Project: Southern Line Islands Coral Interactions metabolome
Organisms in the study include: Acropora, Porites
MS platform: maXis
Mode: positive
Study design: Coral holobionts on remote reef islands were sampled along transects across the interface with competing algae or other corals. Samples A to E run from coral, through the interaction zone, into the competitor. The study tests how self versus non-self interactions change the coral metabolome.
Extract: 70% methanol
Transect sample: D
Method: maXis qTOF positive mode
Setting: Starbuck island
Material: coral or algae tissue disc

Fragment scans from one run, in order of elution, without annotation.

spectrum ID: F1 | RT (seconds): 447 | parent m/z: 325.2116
pic 109.124 / 14
pic 114.979 / 14
pic 119.097 / 100
pic 128.074 / 17
pic 140.092 / 16
pic 141.107 / 16
pic 147.095 / 18
pic 165.007 / 19
pic 177.214 / 15
pic 190.960 / 15
pic 193.098 / 17
pic 210.159 / 15
pic 286.358 / 23
pic 317.144 / 16
$$$$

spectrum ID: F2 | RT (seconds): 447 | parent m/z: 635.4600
pic 175.171 / 16
pic 286.344 / 17
pic 309.233 / 72
pic 311.240 / 23
pic 313.203 / 16
pic 313.243 / 17
pic 349.149 / 19
pic 349.214 / 100
pic 350.221 / 33
pic 395.214 / 18
pic 514.984 / 17
pic 561.281 / 17
pic 576.902 / 16
pic 633.414 / 20
$$$$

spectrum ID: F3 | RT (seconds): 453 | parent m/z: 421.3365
pic 111.092 / 80
pic 150.072 / 80
pic 165.104 / 83
pic 174.077 / 88
pic 250.169 / 82
pic 259.131 / 92
pic 262.046 / 83
pic 295.162 / 100
pic 362.207 / 82
pic 368.657 / 85
pic 403.315 / 80
pic 403.363 / 92
pic 419.272 / 80
pic 419.369 / 85
$$$$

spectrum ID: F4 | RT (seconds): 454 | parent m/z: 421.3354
pic 153.140 / 30
pic 238.914 / 32
pic 257.833 / 36
pic 309.163 / 32
pic 313.242 / 30
pic 321.234 / 32
pic 325.095 / 37
pic 328.004 / 32
pic 339.928 / 33
pic 342.096 / 32
pic 403.322 / 51
pic 419.281 / 39
pic 419.318 / 88
pic 419.354 / 100
$$$$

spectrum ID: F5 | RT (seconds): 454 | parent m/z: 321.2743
pic 95.090 / 75
pic 98.112 / 100
pic 117.076 / 78
pic 121.118 / 73
pic 131.019 / 86
pic 145.052 / 65
pic 163.024 / 86
pic 185.130 / 61
pic 185.152 / 65
pic 205.146 / 92
pic 205.896 / 86
pic 221.143 / 75
pic 256.935 / 65
pic 303.211 / 69
$$$$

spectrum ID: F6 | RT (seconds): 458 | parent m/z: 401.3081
pic 107.096 / 49
pic 113.072 / 43
pic 120.943 / 43
pic 129.062 / 40
pic 131.098 / 44
pic 161.144 / 40
pic 272.971 / 49
pic 275.156 / 43
pic 311.144 / 53
pic 315.198 / 40
pic 358.177 / 41
pic 366.909 / 40
pic 399.310 / 41
pic 399.343 / 100
$$$$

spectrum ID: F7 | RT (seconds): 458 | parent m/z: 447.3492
pic 135.000 / 41
pic 143.103 / 36
pic 177.185 / 34
pic 179.060 / 31
pic 207.052 / 34
pic 223.117 / 43
pic 237.029 / 31
pic 284.233 / 34
pic 305.277 / 32
pic 313.300 / 68
pic 389.387 / 31
pic 445.293 / 47
pic 445.366 / 46
pic 447.343 / 100
$$$$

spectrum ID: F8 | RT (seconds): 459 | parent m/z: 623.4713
pic 81.932 / 24
pic 123.051 / 21
pic 129.067 / 24
pic 166.139 / 20
pic 193.073 / 21
pic 275.166 / 22
pic 276.955 / 20
pic 391.353 / 22
pic 545.297 / 21
pic 566.726 / 20
pic 605.310 / 20
pic 605.453 / 31
pic 621.477 / 40
pic 623.472 / 100
$$$$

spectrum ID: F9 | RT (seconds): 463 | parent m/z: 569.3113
pic 121.105 / 61
pic 183.116 / 48
pic 195.114 / 40
pic 257.191 / 41
pic 295.278 / 42
pic 304.234 / 43
pic 371.280 / 41
pic 376.283 / 39
pic 406.010 / 44
pic 439.292 / 41
pic 562.914 / 41
pic 566.290 / 40
pic 567.356 / 40
pic 569.305 / 100
$$$$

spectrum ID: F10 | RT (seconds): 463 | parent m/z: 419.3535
pic 107.131 / 78
pic 111.052 / 76
pic 153.072 / 83
pic 183.034 / 79
pic 197.137 / 76
pic 236.117 / 73
pic 250.137 / 78
pic 309.145 / 81
pic 329.267 / 75
pic 348.354 / 73
pic 372.224 / 86
pic 375.268 / 100
pic 377.289 / 78
pic 401.359 / 78
$$$$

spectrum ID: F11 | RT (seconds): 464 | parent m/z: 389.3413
pic 149.035 / 25
pic 150.103 / 35
pic 178.145 / 34
pic 180.095 / 25
pic 193.106 / 27
pic 204.886 / 26
pic 219.123 / 31
pic 224.223 / 27
pic 262.202 / 100
pic 310.915 / 27
pic 341.214 / 68
pic 342.216 / 42
pic 387.255 / 25
pic 389.339 / 38
$$$$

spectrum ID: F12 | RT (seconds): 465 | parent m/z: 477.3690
pic 107.022 / 86
pic 123.128 / 82
pic 165.148 / 82
pic 175.132 / 82
pic 193.106 / 75
pic 264.151 / 75
pic 308.995 / 75
pic 362.310 / 79
pic 374.335 / 86
pic 377.194 / 86
pic 377.252 / 100
pic 400.486 / 89
pic 452.358 / 88
pic 475.389 / 75
$$$$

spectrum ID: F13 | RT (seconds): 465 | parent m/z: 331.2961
pic 95.092 / 83
pic 145.119 / 85
pic 146.070 / 75
pic 147.131 / 71
pic 173.076 / 69
pic 177.142 / 79
pic 179.087 / 83
pic 205.043 / 100
pic 209.107 / 92
pic 233.010 / 87
pic 253.089 / 69
pic 266.161 / 77
pic 273.188 / 69
pic 321.134 / 73
$$$$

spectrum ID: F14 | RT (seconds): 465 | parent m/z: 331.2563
pic 111.092 / 41
pic 119.095 / 44
pic 149.040 / 100
pic 153.041 / 78
pic 154.144 / 58
pic 185.117 / 52
pic 189.020 / 48
pic 237.130 / 53
pic 285.241 / 46
pic 300.151 / 44
pic 305.179 / 42
pic 305.252 / 44
pic 316.305 / 61
pic 317.206 / 58
$$$$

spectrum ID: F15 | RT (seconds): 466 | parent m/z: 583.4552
pic 133.116 / 57
pic 164.129 / 51
pic 212.169 / 48
pic 215.163 / 49
pic 262.211 / 47
pic 275.123 / 51
pic 279.245 / 53
pic 333.187 / 52
pic 382.875 / 57
pic 409.326 / 53
pic 545.065 / 56
pic 572.784 / 54
pic 580.455 / 51
pic 581.398 / 100
$$$$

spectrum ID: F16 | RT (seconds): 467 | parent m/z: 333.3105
pic 68.931 / 28
pic 105.081 / 28
pic 140.906 / 27
pic 150.050 / 27
pic 172.155 / 29
pic 183.086 / 28
pic 189.053 / 28
pic 224.148 / 100
pic 253.134 / 35
pic 276.180 / 26
pic 289.235 / 30
pic 295.176 / 25
pic 302.203 / 29
pic 331.247 / 26
$$$$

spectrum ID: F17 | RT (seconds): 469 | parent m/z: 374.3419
pic 109.076 / 23
pic 109.112 / 22
pic 123.089 / 22
pic 150.960 / 22
pic 154.874 / 20
pic 157.114 / 27
pic 205.146 / 26
pic 213.098 / 21
pic 258.946 / 21
pic 265.207 / 24
pic 274.159 / 23
pic 279.192 / 21
pic 359.302 / 25
pic 374.344 / 100
$$$$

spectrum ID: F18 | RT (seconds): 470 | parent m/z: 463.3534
pic 109.111 / 37
pic 121.118 / 30
pic 126.086 / 37
pic 161.106 / 32
pic 181.098 / 32
pic 215.084 / 34
pic 255.104 / 30
pic 280.324 / 31
pic 383.159 / 37
pic 398.759 / 30
pic 429.378 / 32
pic 461.369 / 50
pic 461.411 / 54
pic 463.357 / 100
$$$$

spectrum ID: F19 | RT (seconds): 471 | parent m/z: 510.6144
pic 98.995 / 26
pic 113.146 / 24
pic 115.086 / 27
pic 119.091 / 25
pic 191.125 / 26
pic 248.167 / 26
pic 298.134 / 27
pic 317.180 / 25
pic 351.302 / 26
pic 386.212 / 26
pic 414.306 / 24
pic 508.386 / 28
pic 508.601 / 45
pic 510.615 / 100
$$$$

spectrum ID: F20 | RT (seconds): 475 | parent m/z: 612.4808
pic 121.109 / 33
pic 243.176 / 32
pic 255.169 / 41
pic 256.298 / 36
pic 327.929 / 31
pic 361.193 / 47
pic 448.269 / 31
pic 459.345 / 32
pic 514.704 / 35
pic 517.245 / 39
pic 524.427 / 32
pic 566.788 / 34
pic 610.422 / 33
pic 612.478 / 100
$$$$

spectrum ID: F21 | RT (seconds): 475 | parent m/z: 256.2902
pic 91.059 / 32
pic 96.096 / 27
pic 102.100 / 100
pic 103.119 / 27
pic 131.135 / 27
pic 136.100 / 25
pic 141.979 / 26
pic 153.039 / 25
pic 159.106 / 27
pic 167.051 / 30
pic 186.206 / 30
pic 205.069 / 25
pic 238.281 / 27
pic 256.289 / 58
$$$$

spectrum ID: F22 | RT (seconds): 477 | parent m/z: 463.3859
pic 90.123 / 67
pic 110.112 / 63
pic 193.103 / 80
pic 206.042 / 66
pic 207.117 / 67
pic 259.077 / 61
pic 277.137 / 62
pic 319.250 / 66
pic 390.301 / 66
pic 405.248 / 60
pic 461.331 / 82
pic 461.363 / 60
pic 461.393 / 63
pic 461.421 / 100
$$$$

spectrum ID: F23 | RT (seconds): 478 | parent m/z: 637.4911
pic 109.077 / 30
pic 281.171 / 34
pic 309.237 / 39
pic 309.275 / 42
pic 313.310 / 30
pic 320.026 / 31
pic 325.204 / 35
pic 343.253 / 31
pic 352.340 / 36
pic 404.299 / 32
pic 444.422 / 40
pic 493.204 / 33
pic 635.468 / 36
pic 637.492 / 100
$$$$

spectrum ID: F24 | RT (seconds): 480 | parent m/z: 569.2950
pic 112.846 / 61
pic 161.166 / 61
pic 165.145 / 63
pic 177.147 / 72
pic 270.131 / 83
pic 304.217 / 63
pic 326.237 / 64
pic 345.788 / 69
pic 351.914 / 60
pic 378.781 / 67
pic 385.090 / 63
pic 413.945 / 72
pic 480.224 / 57
pic 567.314 / 100
$$$$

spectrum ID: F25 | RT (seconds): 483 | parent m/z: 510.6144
pic 121.076 / 18
pic 133.121 / 18
pic 149.078 / 30
pic 209.076 / 20
pic 222.198 / 17
pic 241.162 / 26
pic 310.221 / 21
pic 322.162 / 18
pic 428.002 / 20
pic 492.598 / 23
pic 506.500 / 19
pic 508.314 / 20
pic 508.596 / 24
pic 510.611 / 100
$$$$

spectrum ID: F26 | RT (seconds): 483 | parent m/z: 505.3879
pic 101.070 / 54
pic 165.104 / 58
pic 223.148 / 54
pic 231.115 / 58
pic 235.167 / 63
pic 249.205 / 52
pic 263.178 / 60
pic 277.087 / 60
pic 371.276 / 54
pic 387.222 / 86
pic 403.243 / 55
pic 416.834 / 55
pic 429.246 / 54
pic 505.388 / 100
$$$$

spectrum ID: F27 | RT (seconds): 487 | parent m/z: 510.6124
pic 123.131 / 15
pic 137.067 / 14
pic 149.110 / 14
pic 149.146 / 15
pic 151.090 / 16
pic 157.099 / 14
pic 198.249 / 15
pic 245.254 / 14
pic 254.309 / 14
pic 255.317 / 17
pic 375.272 / 18
pic 380.992 / 21
pic 508.605 / 19
pic 510.613 / 100
$$$$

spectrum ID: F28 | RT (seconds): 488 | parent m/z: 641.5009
pic 135.064 / 51
pic 139.088 / 55
pic 144.090 / 48
pic 186.142 / 53
pic 230.157 / 56
pic 302.255 / 67
pic 302.740 / 49
pic 319.271 / 58
pic 331.130 / 48
pic 347.285 / 47
pic 353.065 / 55
pic 498.487 / 63
pic 553.358 / 49
pic 641.506 / 100
$$$$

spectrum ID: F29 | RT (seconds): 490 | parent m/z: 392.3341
pic 106.075 / 79
pic 115.017 / 69
pic 163.148 / 83
pic 177.105 / 83
pic 179.167 / 69
pic 233.023 / 72
pic 254.126 / 76
pic 256.202 / 71
pic 287.099 / 69
pic 307.220 / 100
pic 333.227 / 71
pic 389.290 / 76
pic 389.344 / 91
pic 390.283 / 71
$$$$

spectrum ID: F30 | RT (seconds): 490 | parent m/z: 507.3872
pic 117.950 / 91
pic 137.151 / 91
pic 155.119 / 76
pic 217.100 / 76
pic 218.943 / 100
pic 220.235 / 76
pic 258.303 / 74
pic 262.136 / 76
pic 263.153 / 71
pic 282.338 / 71
pic 293.160 / 80
pic 337.239 / 83
pic 391.275 / 68
pic 505.382 / 95
$$$$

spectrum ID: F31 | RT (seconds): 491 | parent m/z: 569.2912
pic 131.103 / 34
pic 179.119 / 33
pic 254.929 / 37
pic 257.104 / 37
pic 265.139 / 48
pic 277.183 / 38
pic 317.278 / 33
pic 377.767 / 35
pic 415.332 / 49
pic 477.175 / 37
pic 503.312 / 49
pic 549.656 / 37
pic 567.400 / 33
pic 569.295 / 100
$$$$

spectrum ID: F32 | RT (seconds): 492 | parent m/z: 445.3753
pic 108.958 / 73
pic 109.078 / 78
pic 134.055 / 69
pic 136.937 / 64
pic 169.108 / 72
pic 211.141 / 70
pic 245.169 / 69
pic 278.198 / 81
pic 305.075 / 66
pic 376.364 / 75
pic 377.361 / 67
pic 389.324 / 69
pic 429.312 / 66
pic 443.342 / 100
$$$$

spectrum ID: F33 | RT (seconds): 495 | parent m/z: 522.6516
pic 72.005 / 26
pic 109.087 / 32
pic 181.063 / 25
pic 235.157 / 22
pic 255.193 / 26
pic 288.345 / 24
pic 291.225 / 21
pic 305.329 / 26
pic 349.305 / 34
pic 376.364 / 23
pic 380.359 / 22
pic 423.361 / 22
pic 433.372 / 22
pic 522.656 / 100
$$$$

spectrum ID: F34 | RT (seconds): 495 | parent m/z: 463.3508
pic 121.074 / 28
pic 135.094 / 25
pic 237.103 / 32
pic 246.074 / 26
pic 247.190 / 29
pic 250.219 / 25
pic 267.152 / 26
pic 277.170 / 27
pic 311.224 / 31
pic 335.290 / 25
pic 340.933 / 28
pic 461.367 / 44
pic 461.396 / 54
pic 463.348 / 100
$$$$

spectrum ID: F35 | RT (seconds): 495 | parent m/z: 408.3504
pic 95.099 / 14
pic 108.053 / 14
pic 136.086 / 20
pic 164.119 / 22
pic 183.080 / 18
pic 192.158 / 21
pic 206.168 / 17
pic 207.119 / 13
pic 221.197 / 24
pic 225.285 / 13
pic 250.201 / 100
pic 266.200 / 19
pic 275.172 / 18
pic 278.239 / 13
$$$$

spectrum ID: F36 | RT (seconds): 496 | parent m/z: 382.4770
pic 46.018 / 74
pic 112.090 / 81
pic 119.098 / 76
pic 123.095 / 85
pic 123.133 / 100
pic 130.070 / 83
pic 133.114 / 85
pic 151.168 / 91
pic 153.142 / 74
pic 179.087 / 85
pic 294.212 / 96
pic 295.066 / 76
pic 335.250 / 83
pic 363.357 / 76
$$$$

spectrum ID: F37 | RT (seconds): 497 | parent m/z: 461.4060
pic 123.047 / 62
pic 151.088 / 65
pic 193.105 / 97
pic 221.140 / 67
pic 233.141 / 62
pic 261.908 / 78
pic 272.340 / 72
pic 292.289 / 70
pic 351.209 / 78
pic 376.271 / 68
pic 401.286 / 71
pic 401.315 / 65
pic 459.345 / 87
pic 459.389 / 100
$$$$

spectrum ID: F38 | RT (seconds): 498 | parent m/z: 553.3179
pic 177.052 / 22
pic 186.117 / 19
pic 241.237 / 22
pic 243.139 / 22
pic 294.236 / 20
pic 309.223 / 20
pic 338.157 / 20
pic 372.985 / 21
pic 443.365 / 30
pic 470.469 / 23
pic 482.272 / 24
pic 491.345 / 29
pic 551.417 / 33
pic 553.311 / 100
$$$$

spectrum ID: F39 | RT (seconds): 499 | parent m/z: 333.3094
pic 110.076 / 56
pic 167.056 / 63
pic 201.061 / 63
pic 212.933 / 53
pic 218.205 / 64
pic 219.197 / 68
pic 224.150 / 100
pic 235.228 / 56
pic 241.135 / 71
pic 288.183 / 49
pic 308.135 / 72
pic 316.220 / 52
pic 317.247 / 56
pic 331.252 / 91
$$$$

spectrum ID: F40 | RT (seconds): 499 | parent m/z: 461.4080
pic 123.055 / 38
pic 194.134 / 42
pic 268.132 / 48
pic 271.273 / 46
pic 319.147 / 42
pic 392.863 / 39
pic 399.423 / 44
pic 401.337 / 48
pic 402.325 / 39
pic 442.385 / 41
pic 445.396 / 42
pic 459.291 / 44
pic 459.339 / 44
pic 459.388 / 100
$$$$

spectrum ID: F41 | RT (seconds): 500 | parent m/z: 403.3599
pic 103.085 / 29
pic 123.058 / 41
pic 145.143 / 44
pic 173.036 / 29
pic 181.173 / 37
pic 189.190 / 36
pic 237.136 / 31
pic 253.200 / 37
pic 279.250 / 30
pic 307.154 / 32
pic 308.324 / 36
pic 347.177 / 29
pic 401.305 / 84
pic 403.361 / 100
$$$$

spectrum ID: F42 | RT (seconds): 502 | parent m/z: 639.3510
pic 164.938 / 31
pic 188.173 / 33
pic 299.173 / 34
pic 365.298 / 29
pic 396.240 / 30
pic 551.328 / 30
pic 552.330 / 100
pic 553.331 / 32
pic 554.348 / 41
pic 579.318 / 58
pic 607.323 / 44
pic 637.456 / 35
pic 637.496 / 41
pic 639.348 / 87
$$$$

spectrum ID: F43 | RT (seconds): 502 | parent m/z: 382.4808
pic 98.995 / 61
pic 107.075 / 68
pic 110.987 / 60
pic 111.054 / 60
pic 111.125 / 61
pic 121.111 / 70
pic 144.076 / 60
pic 149.153 / 82
pic 161.154 / 74
pic 219.123 / 77
pic 270.294 / 70
pic 313.240 / 100
pic 314.249 / 68
pic 335.228 / 61
$$$$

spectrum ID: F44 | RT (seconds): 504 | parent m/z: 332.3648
pic 96.100 / 22
pic 111.033 / 21
pic 119.096 / 20
pic 123.093 / 21
pic 123.128 / 25
pic 127.028 / 27
pic 139.046 / 27
pic 156.997 / 22
pic 223.163 / 23
pic 240.267 / 24
pic 275.193 / 43
pic 281.244 / 24
pic 316.177 / 23
pic 332.365 / 100
$$$$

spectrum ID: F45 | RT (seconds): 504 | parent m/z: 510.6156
pic 109.110 / 9
pic 123.131 / 9
pic 173.152 / 9
pic 220.959 / 8
pic 229.017 / 10
pic 254.314 / 13
pic 263.149 / 8
pic 271.237 / 9
pic 304.925 / 8
pic 319.015 / 10
pic 467.365 / 8
pic 493.599 / 11
pic 508.612 / 16
pic 510.613 / 100
$$$$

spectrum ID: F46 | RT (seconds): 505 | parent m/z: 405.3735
pic 109.061 / 26
pic 122.070 / 30
pic 150.103 / 47
pic 157.119 / 28
pic 164.121 / 100
pic 178.138 / 95
pic 192.158 / 30
pic 233.138 / 26
pic 250.204 / 79
pic 278.241 / 27
pic 288.213 / 27
pic 321.105 / 27
pic 403.292 / 36
pic 403.358 / 32
$$$$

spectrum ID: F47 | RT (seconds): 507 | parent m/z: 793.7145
pic 152.085 / 10
pic 220.191 / 12
pic 221.198 / 100
pic 222.201 / 21
pic 236.186 / 29
pic 237.191 / 11
pic 250.203 / 85
pic 251.209 / 23
pic 266.201 / 56
pic 362.345 / 37
pic 406.332 / 23
pic 408.349 / 16
pic 409.360 / 14
pic 468.338 / 9
$$$$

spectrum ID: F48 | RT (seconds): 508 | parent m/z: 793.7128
pic 150.108 / 18
pic 184.091 / 26
pic 206.173 / 21
pic 220.189 / 34
pic 221.199 / 85
pic 222.204 / 29
pic 236.186 / 22
pic 248.186 / 19
pic 250.202 / 100
pic 251.204 / 20
pic 266.200 / 33
pic 362.343 / 29
pic 405.219 / 18
pic 791.595 / 20
$$$$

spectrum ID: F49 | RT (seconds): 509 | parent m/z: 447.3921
pic 109.114 / 55
pic 153.069 / 54
pic 161.113 / 61
pic 257.273 / 57
pic 271.729 / 58
pic 286.348 / 54
pic 295.229 / 79
pic 298.265 / 54
pic 313.237 / 100
pic 331.247 / 64
pic 357.748 / 55
pic 389.269 / 59
pic 445.330 / 99
pic 445.376 / 100
$$$$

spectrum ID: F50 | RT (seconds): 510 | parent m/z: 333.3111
pic 109.110 / 64
pic 121.112 / 91
pic 123.020 / 56
pic 137.144 / 53
pic 161.151 / 49
pic 191.084 / 51
pic 209.151 / 51
pic 240.292 / 60
pic 257.108 / 51
pic 295.225 / 64
pic 303.197 / 58
pic 310.070 / 54
pic 313.238 / 94
pic 331.248 / 100
$$$$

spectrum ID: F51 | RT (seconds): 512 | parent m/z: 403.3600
pic 109.112 / 100
pic 110.112 / 18
pic 121.114 / 20
pic 122.086 / 22
pic 229.132 / 18
pic 232.121 / 22
pic 242.962 / 17
pic 252.162 / 17
pic 268.941 / 20
pic 277.114 / 21
pic 285.284 / 20
pic 319.229 / 20
pic 349.235 / 18
pic 403.363 / 62
$$$$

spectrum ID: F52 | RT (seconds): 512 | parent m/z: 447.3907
pic 123.055 / 46
pic 149.144 / 30
pic 197.098 / 31
pic 199.096 / 30
pic 277.165 / 37
pic 281.218 / 35
pic 288.098 / 32
pic 289.160 / 31
pic 307.255 / 33
pic 383.183 / 31
pic 400.291 / 31
pic 428.344 / 37
pic 445.271 / 33
pic 445.373 / 100
$$$$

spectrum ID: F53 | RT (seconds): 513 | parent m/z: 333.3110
pic 105.082 / 26
pic 119.096 / 24
pic 121.114 / 42
pic 122.119 / 31
pic 131.105 / 26
pic 149.149 / 28
pic 179.153 / 28
pic 201.115 / 24
pic 217.024 / 26
pic 223.089 / 26
pic 282.173 / 26
pic 291.144 / 24
pic 303.173 / 27
pic 331.243 / 100
$$$$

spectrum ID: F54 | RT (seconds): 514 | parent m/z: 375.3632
pic 106.142 / 36
pic 116.068 / 33
pic 123.091 / 33
pic 131.014 / 37
pic 161.027 / 35
pic 221.128 / 33
pic 225.046 / 39
pic 265.125 / 39
pic 273.172 / 38
pic 319.212 / 60
pic 333.231 / 35
pic 373.258 / 44
pic 373.319 / 32
pic 375.366 / 100
$$$$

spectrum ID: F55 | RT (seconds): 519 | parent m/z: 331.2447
pic 95.093 / 47
pic 106.085 / 52
pic 135.015 / 47
pic 145.119 / 54
pic 146.123 / 48
pic 157.034 / 40
pic 159.946 / 42
pic 187.123 / 47
pic 208.078 / 40
pic 231.127 / 42
pic 266.219 / 42
pic 270.261 / 41
pic 287.197 / 85
pic 331.247 / 100
$$$$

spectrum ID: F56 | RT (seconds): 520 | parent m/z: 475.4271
pic 124.997 / 33
pic 169.139 / 29
pic 172.137 / 29
pic 195.078 / 30
pic 215.169 / 34
pic 237.185 / 32
pic 249.134 / 35
pic 252.207 / 37
pic 305.217 / 30
pic 307.161 / 31
pic 389.315 / 38
pic 473.412 / 50
pic 473.442 / 72
pic 475.428 / 100
$$$$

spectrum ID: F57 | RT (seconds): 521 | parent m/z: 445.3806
pic 130.066 / 77
pic 169.028 / 53
pic 171.141 / 56
pic 175.164 / 55
pic 191.056 / 74
pic 249.131 / 57
pic 275.161 / 61
pic 315.187 / 55
pic 319.188 / 66
pic 333.303 / 55
pic 373.339 / 61
pic 385.352 / 68
pic 443.252 / 75
pic 443.386 / 100
$$$$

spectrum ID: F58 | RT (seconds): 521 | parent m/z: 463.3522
pic 109.118 / 39
pic 121.076 / 37
pic 229.192 / 41
pic 297.114 / 49
pic 328.163 / 40
pic 329.286 / 42
pic 349.248 / 39
pic 350.303 / 41
pic 373.242 / 38
pic 388.308 / 43
pic 461.333 / 47
pic 461.345 / 56
pic 461.359 / 35
pic 463.351 / 100
$$$$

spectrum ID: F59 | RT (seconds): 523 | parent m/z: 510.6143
pic 109.116 / 4
pic 115.088 / 4
pic 163.166 / 4
pic 254.310 / 11
pic 255.316 / 5
pic 258.304 / 6
pic 260.200 / 4
pic 282.346 / 7
pic 286.340 / 5
pic 492.594 / 7
pic 508.370 / 8
pic 508.394 / 5
pic 508.600 / 10
pic 510.614 / 100
$$$$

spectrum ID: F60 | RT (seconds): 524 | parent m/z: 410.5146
pic 135.133 / 68
pic 141.164 / 76
pic 157.014 / 65
pic 164.101 / 78
pic 177.190 / 90
pic 209.119 / 75
pic 214.274 / 73
pic 230.221 / 65
pic 235.194 / 71
pic 267.185 / 71
pic 282.906 / 76
pic 301.259 / 100
pic 351.153 / 68
pic 359.290 / 76
$$$$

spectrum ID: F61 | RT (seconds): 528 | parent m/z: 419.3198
pic 105.032 / 28
pic 127.053 / 25
pic 163.161 / 28
pic 192.200 / 28
pic 202.180 / 31
pic 216.166 / 31
pic 249.140 / 32
pic 282.203 / 28
pic 319.221 / 26
pic 329.267 / 26
pic 365.237 / 32
pic 371.286 / 26
pic 417.283 / 26
pic 419.317 / 100
$$$$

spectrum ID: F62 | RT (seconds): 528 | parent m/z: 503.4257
pic 105.866 / 49
pic 107.065 / 40
pic 116.089 / 39
pic 158.986 / 43
pic 169.020 / 47
pic 254.180 / 50
pic 280.327 / 39
pic 319.307 / 41
pic 324.364 / 43
pic 332.312 / 43
pic 371.376 / 40
pic 427.380 / 41
pic 501.339 / 47
pic 501.436 / 100
$$$$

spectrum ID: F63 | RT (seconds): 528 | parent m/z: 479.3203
pic 137.072 / 26
pic 140.180 / 31
pic 181.098 / 25
pic 191.197 / 27
pic 254.311 / 100
pic 296.332 / 27
pic 343.246 / 27
pic 363.217 / 33
pic 372.259 / 27
pic 464.570 / 53
pic 477.284 / 27
pic 477.319 / 25
pic 477.374 / 31
pic 479.327 / 91
$$$$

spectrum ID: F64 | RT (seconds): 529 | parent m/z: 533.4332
pic 135.018 / 47
pic 153.064 / 46
pic 169.064 / 50
pic 182.117 / 45
pic 325.192 / 46
pic 417.411 / 46
pic 417.456 / 46
pic 473.405 / 50
pic 495.317 / 81
pic 496.315 / 48
pic 530.478 / 100
pic 531.395 / 47
pic 531.443 / 63
pic 531.483 / 50
$$$$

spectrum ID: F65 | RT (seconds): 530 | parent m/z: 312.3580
pic 109.124 / 20
pic 116.119 / 17
pic 117.078 / 17
pic 151.159 / 19
pic 172.189 / 20
pic 174.088 / 21
pic 181.146 / 19
pic 199.160 / 18
pic 205.069 / 19
pic 219.202 / 28
pic 227.276 / 17
pic 305.082 / 19
pic 310.344 / 34
pic 312.358 / 100
$$$$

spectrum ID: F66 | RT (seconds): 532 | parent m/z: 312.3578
pic 109.107 / 24
pic 119.100 / 30
pic 123.128 / 26
pic 126.097 / 24
pic 145.119 / 26
pic 149.151 / 27
pic 150.118 / 28
pic 165.184 / 24
pic 179.087 / 26
pic 189.078 / 28
pic 213.145 / 25
pic 220.158 / 26
pic 264.167 / 26
pic 312.358 / 100
$$$$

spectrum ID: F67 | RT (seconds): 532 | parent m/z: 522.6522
pic 99.087 / 13
pic 115.086 / 9
pic 135.129 / 9
pic 181.104 / 15
pic 222.183 / 10
pic 227.006 / 9
pic 234.148 / 9
pic 251.114 / 10
pic 282.337 / 16
pic 403.351 / 9
pic 464.551 / 11
pic 475.377 / 9
pic 519.855 / 9
pic 522.650 / 100
$$$$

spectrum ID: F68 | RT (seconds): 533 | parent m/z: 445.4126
pic 89.951 / 6
pic 106.044 / 7
pic 124.058 / 6
pic 131.026 / 6
pic 153.086 / 5
pic 251.152 / 6
pic 280.781 / 6
pic 305.176 / 7
pic 351.201 / 6
pic 430.348 / 6
pic 443.300 / 6
pic 443.365 / 12
pic 443.397 / 19
pic 445.412 / 100
$$$$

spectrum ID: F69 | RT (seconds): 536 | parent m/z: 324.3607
pic 98.985 / 39
pic 105.044 / 65
pic 111.094 / 42
pic 113.034 / 46
pic 126.992 / 42
pic 128.011 / 49
pic 149.076 / 41
pic 184.221 / 46
pic 199.155 / 48
pic 223.113 / 39
pic 227.078 / 44
pic 229.150 / 48
pic 256.290 / 100
pic 305.179 / 40
$$$$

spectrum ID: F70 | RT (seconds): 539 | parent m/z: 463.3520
pic 123.097 / 20
pic 163.128 / 15
pic 175.137 / 20
pic 181.143 / 19
pic 191.089 / 15
pic 231.155 / 16
pic 237.115 / 17
pic 258.149 / 19
pic 267.149 / 17
pic 293.169 / 18
pic 403.347 / 15
pic 423.353 / 16
pic 461.335 / 30
pic 463.351 / 100
$$$$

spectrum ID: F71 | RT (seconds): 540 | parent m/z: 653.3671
pic 349.246 / 18
pic 355.335 / 17
pic 359.309 / 22
pic 403.244 / 16
pic 450.341 / 20
pic 561.310 / 24
pic 562.326 / 19
pic 566.349 / 100
pic 567.351 / 37
pic 593.339 / 16
pic 594.348 / 17
pic 621.326 / 21
pic 651.497 / 30
pic 653.361 / 59
$$$$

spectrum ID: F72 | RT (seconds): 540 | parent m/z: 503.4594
pic 193.106 / 30
pic 219.120 / 24
pic 267.937 / 22
pic 279.189 / 23
pic 293.161 / 33
pic 295.192 / 22
pic 324.804 / 22
pic 388.331 / 32
pic 443.399 / 25
pic 485.452 / 27
pic 486.454 / 45
pic 487.465 / 26
pic 501.446 / 65
pic 503.456 / 100
$$$$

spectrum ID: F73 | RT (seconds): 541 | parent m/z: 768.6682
pic 177.179 / 10
pic 184.093 / 100
pic 185.099 / 10
pic 226.973 / 9
pic 277.246 / 11
pic 389.336 / 10
pic 453.286 / 12
pic 499.430 / 12
pic 511.886 / 10
pic 564.833 / 10
pic 588.260 / 9
pic 765.700 / 26
pic 766.705 / 18
pic 768.679 / 22
$$$$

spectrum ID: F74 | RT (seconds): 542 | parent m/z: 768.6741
pic 122.894 / 10
pic 163.115 / 9
pic 184.091 / 100
pic 185.103 / 22
pic 226.973 / 12
pic 287.211 / 12
pic 293.229 / 10
pic 346.929 / 10
pic 519.352 / 13
pic 648.387 / 10
pic 763.171 / 9
pic 765.696 / 10
pic 766.707 / 14
pic 768.683 / 15
$$$$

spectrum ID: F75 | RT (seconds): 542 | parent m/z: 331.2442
pic 121.111 / 25
pic 135.124 / 35
pic 148.130 / 37
pic 159.021 / 37
pic 166.979 / 55
pic 177.089 / 30
pic 220.082 / 23
pic 221.993 / 32
pic 249.043 / 43
pic 268.282 / 37
pic 275.143 / 28
pic 324.255 / 30
pic 329.228 / 22
pic 331.245 / 100
$$$$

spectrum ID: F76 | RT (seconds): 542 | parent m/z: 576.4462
pic 118.103 / 53
pic 161.144 / 69
pic 210.139 / 59
pic 251.184 / 54
pic 269.144 / 74
pic 303.204 / 55
pic 359.316 / 61
pic 420.405 / 53
pic 558.413 / 54
pic 573.429 / 100
pic 573.475 / 100
pic 573.527 / 59
pic 574.490 / 73
pic 576.449 / 99
$$$$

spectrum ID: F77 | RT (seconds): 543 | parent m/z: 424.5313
pic 121.118 / 83
pic 135.133 / 81
pic 138.119 / 100
pic 166.191 / 75
pic 173.026 / 87
pic 178.180 / 81
pic 182.107 / 98
pic 185.006 / 81
pic 219.105 / 90
pic 243.120 / 83
pic 293.223 / 89
pic 295.216 / 86
pic 337.207 / 86
pic 422.269 / 76
$$$$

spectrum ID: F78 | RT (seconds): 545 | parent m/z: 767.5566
pic 140.977 / 8
pic 141.100 / 7
pic 184.092 / 100
pic 223.193 / 8
pic 248.902 / 8
pic 329.275 / 11
pic 331.239 / 7
pic 383.331 / 8
pic 433.185 / 7
pic 489.287 / 7
pic 493.916 / 8
pic 765.574 / 11
pic 765.688 / 13
pic 767.550 / 45
$$$$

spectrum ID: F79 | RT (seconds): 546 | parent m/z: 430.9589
pic 135.080 / 30
pic 135.133 / 30
pic 136.084 / 33
pic 138.997 / 29
pic 158.980 / 100
pic 179.121 / 32
pic 226.979 / 55
pic 317.244 / 32
pic 319.227 / 31
pic 333.209 / 29
pic 363.224 / 31
pic 413.286 / 29
pic 429.320 / 66
pic 429.374 / 71
$$$$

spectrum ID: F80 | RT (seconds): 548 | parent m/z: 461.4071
pic 135.156 / 41
pic 161.149 / 34
pic 233.181 / 37
pic 293.175 / 37
pic 329.282 / 44
pic 335.166 / 35
pic 345.322 / 36
pic 349.235 / 34
pic 443.389 / 48
pic 445.392 / 33
pic 459.315 / 73
pic 459.358 / 66
pic 459.421 / 99
pic 461.409 / 100
$$$$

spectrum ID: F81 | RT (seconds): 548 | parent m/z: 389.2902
pic 151.166 / 12
pic 165.069 / 12
pic 168.113 / 15
pic 184.908 / 12
pic 207.120 / 12
pic 215.166 / 11
pic 248.236 / 13
pic 249.144 / 14
pic 271.129 / 12
pic 288.295 / 18
pic 307.276 / 15
pic 363.270 / 16
pic 387.277 / 47
pic 389.289 / 100
$$$$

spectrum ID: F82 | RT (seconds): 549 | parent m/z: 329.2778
pic 96.133 / 78
pic 98.991 / 67
pic 121.076 / 86
pic 141.103 / 86
pic 161.091 / 100
pic 164.108 / 94
pic 185.130 / 69
pic 191.087 / 80
pic 226.179 / 78
pic 240.298 / 73
pic 248.174 / 63
pic 273.198 / 90
pic 274.169 / 80
pic 289.194 / 92
$$$$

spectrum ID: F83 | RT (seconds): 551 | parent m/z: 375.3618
pic 93.080 / 87
pic 123.060 / 100
pic 139.163 / 64
pic 225.196 / 62
pic 241.265 / 67
pic 259.135 / 71
pic 263.188 / 75
pic 266.307 / 65
pic 315.290 / 75
pic 317.141 / 64
pic 319.261 / 64
pic 341.213 / 71
pic 373.227 / 76
pic 375.356 / 69
$$$$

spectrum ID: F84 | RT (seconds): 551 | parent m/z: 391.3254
pic 71.889 / 21
pic 110.120 / 18
pic 121.037 / 18
pic 149.039 / 100
pic 191.120 / 17
pic 219.040 / 17
pic 261.138 / 20
pic 271.224 / 20
pic 332.232 / 16
pic 333.202 / 34
pic 333.256 / 16
pic 359.369 / 18
pic 389.290 / 49
pic 389.349 / 21
$$$$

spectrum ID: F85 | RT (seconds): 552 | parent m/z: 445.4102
pic 148.137 / 22
pic 175.976 / 21
pic 187.170 / 20
pic 193.103 / 22
pic 233.120 / 21
pic 235.139 / 22
pic 319.246 / 27
pic 333.162 / 22
pic 351.205 / 20
pic 354.252 / 21
pic 398.215 / 26
pic 443.275 / 22
pic 443.392 / 21
pic 445.413 / 100
$$$$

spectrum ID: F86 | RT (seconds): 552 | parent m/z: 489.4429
pic 123.060 / 23
pic 149.845 / 26
pic 193.156 / 22
pic 226.977 / 29
pic 305.158 / 30
pic 321.284 / 28
pic 361.229 / 100
pic 361.272 / 48
pic 362.235 / 50
pic 375.364 / 28
pic 417.299 / 26
pic 487.337 / 24
pic 487.432 / 45
pic 489.447 / 63
$$$$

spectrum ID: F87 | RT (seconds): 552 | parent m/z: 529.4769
pic 151.164 / 26
pic 158.976 / 45
pic 288.964 / 25
pic 325.152 / 26
pic 333.205 / 29
pic 387.371 / 34
pic 391.330 / 35
pic 457.461 / 25
pic 461.433 / 25
pic 469.441 / 27
pic 487.438 / 27
pic 527.466 / 48
pic 527.507 / 33
pic 529.481 / 100
$$$$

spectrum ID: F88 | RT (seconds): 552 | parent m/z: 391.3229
pic 107.098 / 27
pic 109.049 / 27
pic 109.108 / 40
pic 111.129 / 26
pic 149.038 / 100
pic 170.070 / 27
pic 217.109 / 27
pic 278.212 / 30
pic 291.225 / 26
pic 333.162 / 28
pic 333.252 / 26
pic 374.875 / 30
pic 389.289 / 70
pic 389.340 / 39
$$$$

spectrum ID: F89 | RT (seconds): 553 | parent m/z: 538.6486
pic 109.112 / 5
pic 161.073 / 4
pic 254.172 / 5
pic 282.343 / 5
pic 286.340 / 8
pic 469.417 / 4
pic 473.448 / 7
pic 495.352 / 100
pic 496.354 / 54
pic 497.353 / 16
pic 497.772 / 4
pic 520.637 / 8
pic 536.664 / 23
pic 538.649 / 67
$$$$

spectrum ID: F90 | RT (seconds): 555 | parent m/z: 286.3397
pic 109.112 / 34
pic 117.971 / 32
pic 129.080 / 31
pic 135.092 / 33
pic 139.124 / 36
pic 141.013 / 37
pic 149.967 / 35
pic 150.106 / 33
pic 156.118 / 50
pic 167.054 / 34
pic 229.264 / 32
pic 266.304 / 64
pic 274.189 / 29
pic 284.322 / 100
$$$$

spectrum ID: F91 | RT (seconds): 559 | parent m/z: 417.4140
pic 73.899 / 21
pic 175.166 / 21
pic 193.103 / 37
pic 194.983 / 20
pic 277.177 / 19
pic 280.084 / 19
pic 294.174 / 20
pic 303.216 / 24
pic 315.237 / 19
pic 359.253 / 25
pic 401.340 / 63
pic 415.328 / 36
pic 415.400 / 30
pic 417.412 / 100
$$$$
